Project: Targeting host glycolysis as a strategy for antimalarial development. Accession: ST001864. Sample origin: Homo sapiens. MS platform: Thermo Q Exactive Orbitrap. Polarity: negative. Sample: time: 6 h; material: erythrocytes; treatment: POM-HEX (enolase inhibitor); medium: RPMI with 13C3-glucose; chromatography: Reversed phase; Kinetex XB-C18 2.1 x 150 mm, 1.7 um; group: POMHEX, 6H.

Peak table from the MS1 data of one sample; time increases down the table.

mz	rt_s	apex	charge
207.967	6	5.9e3	-
138.037	6	6.4e3	-
141.054	7	5.9e3	-
83.049	7	5.6e3	-
115.001	9	6.8e3	-
152.967	10	6.7e3	-
210.920	11	8.3e3	-
173.055	11	6.4e3	-
148.039	12	5.4e3	-
210.060	13	8.5e3	-
61.988	13	7.4e3	-
143.008	13	7.0e3	-
241.074	13	1.1e4	-
328.058	13	7.6e3	-
201.112	13	6.1e3	-
198.051	14	6.2e3	-
218.958	16	9.1e3	-
187.071	16	8.9e3	-
200.173	16	7.5e3	-
143.990	16	7.4e3	-
143.081	16	6.4e3	-
167.056	17	7.6e3	-
211.133	17	6.9e3	-
237.971	17	6.9e3	-
238.974	17	6.5e3	-
184.035	17	6.0e3	-
275.966	17	8.9e3	-
209.067	17	6.8e3	-
119.945	17	6.0e3	-
175.995	18	8.7e3	-
168.065	18	8.5e3	-
172.957	18	7.1e3	-
369.924	19	9.0e3	-
102.062	20	7.6e3	-
118.968	20	6.0e3	-
151.013	20	5.9e3	-
270.942	21	1.1e4	-
188.971	21	7.3e3	-
77.011	21	6.0e3	-
99.055	21	5.8e3	-
269.248	21	7.6e3	-
74.031	21	7.1e3	-
434.265	22	6.8e3	-
197.092	22	5.8e3	-
88.047	23	7.0e3	-
152.967	23	6.8e3	-
116.930	25	5.7e3	-
192.077	25	5.3e3	-
237.973	26	9.0e3	-
106.979	26	8.1e3	-
60.007	27	6.8e3	-
148.039	27	6.1e3	-
86.000	28	8.5e3	-
131.008	28	6.3e3	-
177.066	28	6.2e3	-
183.040	28	6.0e3	-
239.103	29	7.4e3	-
101.006	29	7.1e3	-
143.008	29	7.1e3	-
143.990	29	6.9e3	-
142.995	29	6.4e3	-
218.958	29	6.3e3	-
159.101	29	8.5e3	-
89.924	29	8.1e3	-
187.071	29	7.6e3	-
138.037	29	6.1e3	-
238.974	29	5.1e3	-
191.073	30	8.0e3	-
88.047	30	5.9e3	-
176.982	31	9.5e3	-
207.967	31	8.8e3	-
219.175	31	7.2e3	-
115.001	31	5.9e3	-
123.030	31	5.6e3	-
183.004	32	6.5e3	-
149.023	32	6.1e3	-
219.098	33	8.0e3	-
168.077	33	6.4e3	-
318.974	33	6.3e3	-
157.010	33	9.4e3	-
116.042	33	7.9e3	-
134.023	33	7.7e3	-
142.061	33	5.5e3	-
142.013	34	7.9e3	-
74.031	34	7.2e3	-
143.081	34	6.4e3	-
238.912	34	6.1e3	-
132.011	34	5.6e3	-
164.034	35	6.9e3	-
131.008	35	6.7e3	-
169.122	36	7.5e3	-
180.049	36	7.1e3	-
125.070	38	8.4e3	-
148.039	38	5.3e3	-
197.092	39	7.8e3	-
173.117	39	7.1e3	-
131.089	39	5.2e3	-
143.990	40	7.7e3	-
129.065	40	7.6e3	-
134.060	40	6.9e3	-
195.076	40	8.8e3	-
121.050	40	6.8e3	-
183.004	40	6.2e3	-
116.049	41	9.8e3	-
219.175	41	6.7e3	-
88.047	42	7.0e3	-
75.018	42	6.6e3	-
118.049	42	6.6e3	-
305.023	42	6.3e3	-
198.051	43	8.2e3	-
125.023	43	6.5e3	-
119.945	43	5.3e3	-
208.061	44	1.0e4	-
116.919	44	9.7e3	-
127.075	44	7.7e3	-
115.001	44	7.3e3	-
285.084	44	6.9e3	-
134.023	44	6.8e3	-
103.029	44	6.1e3	-
172.097	44	6.8e3	-
219.077	44	6.7e3	-
162.099	44	6.3e3	-
143.008	46	6.7e3	-
123.030	46	6.4e3	-
99.055	47	7.9e3	-
115.021	47	7.0e3	-
187.071	47	6.3e3	-
134.895	48	9.0e3	-
217.853	48	7.8e3	-
260.103	48	7.1e3	-
118.931	48	6.9e3	-
180.077	48	6.6e3	-
77.011	48	6.0e3	-
149.023	49	6.0e3	-
101.005	49	5.8e3	-
106.917	50	7.8e3	-
151.013	50	6.2e3	-
219.006	50	5.6e3	-
137.045	51	1.0e4	-
147.019	51	9.6e3	-
159.101	51	8.4e3	-
253.057	51	6.9e3	-
94.039	51	6.7e3	-
86.000	51	6.6e3	-
167.056	51	7.7e3	-
143.020	51	7.2e3	-
124.002	51	6.3e3	-
137.053	51	6.2e3	-
173.081	52	8.8e3	-
250.144	52	8.1e3	-
115.001	52	6.7e3	-
61.988	53	6.9e3	-
75.026	54	7.8e3	-
80.000	54	6.4e3	-
187.133	54	6.1e3	-
142.013	55	7.6e3	-
159.065	55	7.2e3	-
218.958	55	6.2e3	-
238.119	55	6.0e3	-
134.023	56	8.6e3	-
196.072	56	8.4e3	-
186.051	56	6.6e3	-
155.070	56	6.6e3	-
264.160	56	6.5e3	-
198.051	56	5.3e3	-
269.248	57	9.7e3	-
73.039	57	6.8e3	-
63.991	57	5.9e3	-
205.072	57	5.7e3	-
213.149	57	5.1e3	-
185.081	58	7.3e3	-
219.098	58	7.1e3	-
61.988	58	6.4e3	-
101.006	58	5.9e3	-
123.030	58	5.6e3	-
82.015	58	5.3e3	-
119.008	59	7.4e3	-
175.995	59	6.4e3	-
318.974	60	8.8e3	-
191.073	60	6.3e3	-
197.092	60	5.6e3	-
123.044	61	6.6e3	-
106.917	61	6.1e3	-
74.031	61	6.0e3	-
143.990	62	8.1e3	-
90.922	62	6.4e3	-
121.050	62	8.3e3	-
200.173	62	8.2e3	-
173.055	62	6.5e3	-
187.071	62	6.3e3	-
77.012	62	6.1e3	-
225.087	62	6.0e3	-
168.077	63	6.8e3	-
141.010	63	5.5e3	-
172.097	63	5.5e3	-
275.966	64	7.2e3	-
155.106	65	8.4e3	-
116.931	92	9.4e3	-
125.949	92	9.1e3	-
196.072	94	7.7e3	-
130.094	95	8.4e3	-
115.002	96	1.1e4	-
163.039	96	1.1e4	-
116.923	96	9.2e3	-
237.116	98	9.7e3	-
116.024	98	9.0e3	-
118.968	98	8.3e3	-
212.074	99	8.5e3	-
169.122	99	7.3e3	-
112.026	99	7.0e3	-
175.995	100	1.1e4	-
256.995	100	1.1e4	-
98.954	101	8.0e3	-
240.076	101	6.6e3	-
171.047	102	7.9e3	-
115.997	103	9.0e3	-
125.927	103	7.8e3	-
133.050	103	7.8e3	-
219.007	104	1.1e4	-
134.060	104	8.7e3	-
96.031	104	7.8e3	-
155.106	106	7.7e3	-
118.931	106	7.3e3	-
80.000	107	6.9e3	-
213.925	107	6.5e3	-
134.023	108	7.9e3	-
239.103	108	7.3e3	-
180.077	110	8.4e3	-
269.248	110	7.0e3	-
165.066	110	7.0e3	-
137.045	111	1.0e4	-
168.077	112	8.8e3	-
190.985	112	8.3e3	-
116.931	112	7.8e3	-
144.040	112	7.3e3	-
118.931	113	7.9e3	-
209.057	114	8.2e3	-
164.034	114	6.5e3	-
137.053	114	6.3e3	-
113.053	115	7.8e3	-
155.008	115	7.2e3	-
191.073	115	6.5e3	-
127.997	117	7.3e3	-
142.013	117	7.3e3	-
203.029	117	6.7e3	-
106.979	118	7.3e3	-
152.070	118	7.8e3	-
75.026	118	7.4e3	-
228.204	119	8.0e3	-
200.173	119	6.8e3	-
159.101	120	9.6e3	-
125.070	121	7.4e3	-
434.265	122	8.6e3	-
200.103	122	8.4e3	-
190.948	122	6.2e3	-
240.076	122	9.2e3	-
211.133	122	7.8e3	-
134.023	122	7.5e3	-
109.998	125	7.7e3	-
144.040	125	7.5e3	-
116.931	125	7.5e3	-
88.047	125	6.8e3	-
130.094	125	6.2e3	-
151.951	126	8.3e3	-
125.927	127	8.2e3	-
168.029	127	7.6e3	-
215.041	127	7.6e3	-
124.002	127	6.6e3	-
143.008	127	6.3e3	-
308.072	127	5.6e3	-
173.046	128	7.0e3	-
193.061	128	6.9e3	-
142.013	129	8.5e3	-
75.034	129	8.4e3	-
118.931	129	7.1e3	-
237.973	130	8.8e3	-
167.056	130	7.6e3	-
86.000	130	7.4e3	-
172.097	130	6.9e3	-
185.056	130	6.6e3	-
170.027	130	9.6e3	-
111.007	130	8.8e3	-
91.930	130	7.8e3	-
123.044	130	7.7e3	-
138.889	130	7.7e3	-
198.051	130	7.2e3	-
187.096	130	7.2e3	-
141.010	130	6.4e3	-
74.031	130	6.2e3	-
143.020	131	8.5e3	-
173.117	131	7.3e3	-
144.040	131	7.1e3	-
121.050	131	6.6e3	-
200.173	131	6.4e3	-
250.144	132	8.6e3	-
260.104	132	7.3e3	-
165.066	133	7.9e3	-
169.122	133	7.1e3	-
239.103	134	8.2e3	-
116.042	135	8.0e3	-
116.919	135	7.5e3	-
178.050	136	6.9e3	-
187.096	137	8.5e3	-
145.050	137	7.5e3	-
210.921	139	7.3e3	-
219.175	139	7.0e3	-
219.007	139	6.6e3	-
130.094	140	7.1e3	-
250.144	140	7.0e3	-
151.061	141	7.1e3	-
119.945	141	6.4e3	-
235.082	141	6.4e3	-
187.071	142	7.1e3	-
209.067	143	7.5e3	-
77.011	143	6.2e3	-
168.029	144	8.1e3	-
200.173	144	7.4e3	-
225.087	144	6.7e3	-
214.071	145	1.1e4	-
116.919	145	8.1e3	-
138.037	145	5.6e3	-
341.031	146	9.3e3	-
73.039	146	7.6e3	-
129.065	146	7.3e3	-
79.956	146	6.9e3	-
172.097	146	6.7e3	-
264.160	146	6.7e3	-
106.917	147	5.9e3	-
61.988	147	7.7e3	-
169.122	147	7.7e3	-
219.098	147	7.6e3	-
91.930	148	8.2e3	-
109.998	148	8.2e3	-
270.942	148	7.9e3	-
141.054	148	7.0e3	-
308.072	148	6.7e3	-
118.049	148	6.5e3	-
127.997	149	8.2e3	-
106.979	149	7.1e3	-
204.063	150	8.9e3	-
185.081	150	8.3e3	-
87.034	150	6.5e3	-
134.060	150	5.8e3	-
137.053	151	7.9e3	-
159.065	151	6.9e3	-
142.013	151	6.5e3	-
138.889	151	7.2e3	-
191.073	152	7.8e3	-
163.050	152	7.5e3	-
108.055	152	7.0e3	-
123.030	152	6.5e3	-
80.000	152	6.0e3	-
144.040	153	7.9e3	-
143.008	153	7.4e3	-
159.101	154	8.5e3	-
173.046	155	6.5e3	-
151.014	155	7.3e3	-
130.094	155	5.9e3	-
162.099	156	8.1e3	-
186.051	156	7.4e3	-
235.961	156	7.4e3	-
94.039	156	6.9e3	-
115.001	156	6.4e3	-
131.008	156	6.2e3	-
369.924	156	5.9e3	-
267.065	157	7.6e3	-
75.034	159	7.4e3	-
125.023	159	6.6e3	-
141.010	159	6.4e3	-
434.265	159	8.0e3	-
168.077	159	7.9e3	-
118.931	159	6.7e3	-
211.133	160	7.8e3	-
121.050	160	7.2e3	-
125.070	162	7.8e3	-
195.051	162	7.1e3	-
169.122	163	8.2e3	-
148.039	163	6.1e3	-
137.053	163	6.5e3	-
209.067	163	6.2e3	-
228.204	164	1.0e4	-
66.016	164	6.4e3	-
87.034	164	5.7e3	-
95.978	165	7.8e3	-
102.062	165	6.9e3	-
118.049	165	6.7e3	-
190.985	165	6.7e3	-
118.968	165	6.4e3	-
175.995	166	8.3e3	-
167.056	166	7.8e3	-
219.006	166	7.0e3	-
143.081	166	6.0e3	-
101.006	166	5.9e3	-
238.119	166	5.4e3	-
130.094	167	7.2e3	-
196.894	167	5.7e3	-
143.990	168	6.9e3	-
185.056	168	6.3e3	-
172.957	168	6.0e3	-
144.040	169	8.9e3	-
115.002	170	5.6e3	-
154.995	171	5.9e3	-
141.054	172	7.7e3	-
267.065	172	6.9e3	-
89.924	174	7.0e3	-
116.931	174	6.4e3	-
195.051	174	6.2e3	-
119.945	174	6.2e3	-
250.144	176	5.8e3	-
186.051	176	5.5e3	-
91.930	176	7.6e3	-
118.931	176	6.9e3	-
434.265	176	6.2e3	-
